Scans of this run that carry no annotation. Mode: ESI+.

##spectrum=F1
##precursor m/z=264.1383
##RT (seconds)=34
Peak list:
m=246.1330;h=999 / m=200.1300;h=338 / m=122.0720;h=318 / m=228.1211;h=165 / m=182.1142;h=120 /
m=86.0978;h=96 / m=144.0499;h=89 / m=229.1273;h=75 / m=132.1009;h=67 / m=218.1371;h=63 /
m=164.1144;h=55 / m=131.0589;h=53 / m=219.1168;h=47 / m=172.1321;h=46 / m=217.0033;h=46 /
m=87.9590;h=41 / m=154.0507;h=36 / m=123.0729;h=32 / m=210.1091;h=32 / m=248.1342;h=32 /
m=246.1008;h=29 / m=201.1342;h=28 / m=247.1359;h=28 / m=84.0453;h=27 / m=115.9638;h=27 /
m=126.0535;h=27 / m=128.1032;h=26 / m=246.0672;h=26 / m=88.0368;h=25 / m=98.1000;h=21

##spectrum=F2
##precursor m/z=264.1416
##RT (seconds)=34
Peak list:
m=246.1333;h=999 / m=200.1277;h=336 / m=264.1446;h=182 / m=228.1235;h=173 / m=218.1393;h=139 /
m=247.1372;h=108 / m=144.0473;h=100 / m=201.1297;h=95 / m=131.0558;h=94 / m=128.1060;h=80 /
m=182.1193;h=72 / m=132.1016;h=67 / m=246.0868;h=64 / m=229.1232;h=45 / m=122.0718;h=45 /
m=247.1083;h=38 / m=86.0951;h=36 / m=246.0350;h=29 / m=246.9301;h=28 / m=246.2485;h=27 /
m=140.1083;h=26 / m=255.0242;h=25 / m=99.1003;h=23 / m=150.9513;h=23 / m=196.0294;h=23 /
m=87.0298;h=23 / m=87.0973;h=23 / m=144.0954;h=23 / m=175.1195;h=22 / m=174.1085;h=20 /
m=218.0984;h=20

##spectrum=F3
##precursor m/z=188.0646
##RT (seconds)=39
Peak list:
m=181.9519;h=999 / m=142.1344;h=591 / m=128.9530;h=506 / m=117.9300;h=422 / m=146.9552;h=408 /
m=158.9971;h=408 / m=181.9102;h=408 / m=141.0518;h=380 / m=142.1126;h=380 / m=171.0638;h=337 /
m=169.1009;h=323 / m=76.0371;h=309 / m=97.9672;h=225

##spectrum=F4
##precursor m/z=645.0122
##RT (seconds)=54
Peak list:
m=645.0105;h=999 / m=643.0216;h=481 / m=112.0389;h=443 / m=542.3012;h=367 / m=480.1428;h=341 /
m=522.9846;h=303 / m=337.2022;h=291 / m=171.1115;h=266 / m=604.9007;h=266 / m=407.1052;h=253

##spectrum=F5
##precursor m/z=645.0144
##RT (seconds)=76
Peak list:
m=645.0054;h=999 / m=228.9656;h=347 / m=196.9641;h=305 / m=562.0085;h=284 / m=396.8612;h=273 /
m=533.3966;h=263 / m=454.9827;h=231 / m=469.0070;h=231 / m=372.3189;h=221 / m=556.3909;h=210 /
m=622.0516;h=200 / m=428.9064;h=189

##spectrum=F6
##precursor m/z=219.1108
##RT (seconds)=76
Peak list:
m=217.1054;h=999 / m=202.1121;h=444 / m=130.0551;h=433 / m=143.9951;h=300 / m=160.0809;h=300 /
m=184.0919;h=266 / m=199.9539;h=266 / m=106.9623;h=233 / m=178.9471;h=211 / m=207.0569;h=189

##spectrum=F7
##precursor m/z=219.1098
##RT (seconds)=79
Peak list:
m=219.1101;h=999 / m=217.1042;h=738 / m=90.0550;h=608 / m=195.0013;h=423 / m=148.0600;h=347 /
m=184.0968;h=315 / m=140.0751;h=250 / m=163.0753;h=239

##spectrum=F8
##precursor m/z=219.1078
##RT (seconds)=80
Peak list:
m=217.1084;h=999 / m=219.1070;h=619 / m=200.0354;h=261 / m=176.9341;h=239 / m=138.9989;h=209 /
m=134.0838;h=142

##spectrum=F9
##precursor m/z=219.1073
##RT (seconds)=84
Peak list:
m=217.1045;h=999 / m=219.1110;h=398 / m=193.0741;h=204 / m=195.9446;h=184 / m=150.9358;h=149 /
m=169.8691;h=134 / m=158.0773;h=129 / m=118.9323;h=124 / m=160.0726;h=119 / m=113.9597;h=84

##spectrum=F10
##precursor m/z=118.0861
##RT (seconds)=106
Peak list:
m=118.0865;h=999 / m=100.0285;h=70

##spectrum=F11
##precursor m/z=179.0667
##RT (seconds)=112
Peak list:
m=119.0491;h=999 / m=120.0517;h=418 / m=92.0561;h=239 / m=104.0054;h=230 / m=128.9273;h=179 /
m=136.9315;h=145

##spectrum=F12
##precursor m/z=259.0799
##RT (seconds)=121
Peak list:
m=259.0821;h=999 / m=86.0966;h=577 / m=132.1012;h=546 / m=223.0223;h=422 / m=213.1207;h=360 /
m=155.0484;h=340 / m=181.0835;h=319 / m=215.0845;h=309 / m=240.1587;h=309 / m=216.9381;h=299 /
m=143.1102;h=288 / m=244.1204;h=288 / m=177.0196;h=258 / m=130.9857;h=196 / m=197.1282;h=196 /
m=198.1097;h=196 / m=243.1391;h=196

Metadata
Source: Homo sapiens
Mass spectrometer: maXis
Study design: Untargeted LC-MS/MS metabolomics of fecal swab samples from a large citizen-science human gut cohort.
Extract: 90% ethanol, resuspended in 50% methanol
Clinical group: healthy
Material: feces
Study: AmericanGut3K dataset
Tags: Fecal
MassIVE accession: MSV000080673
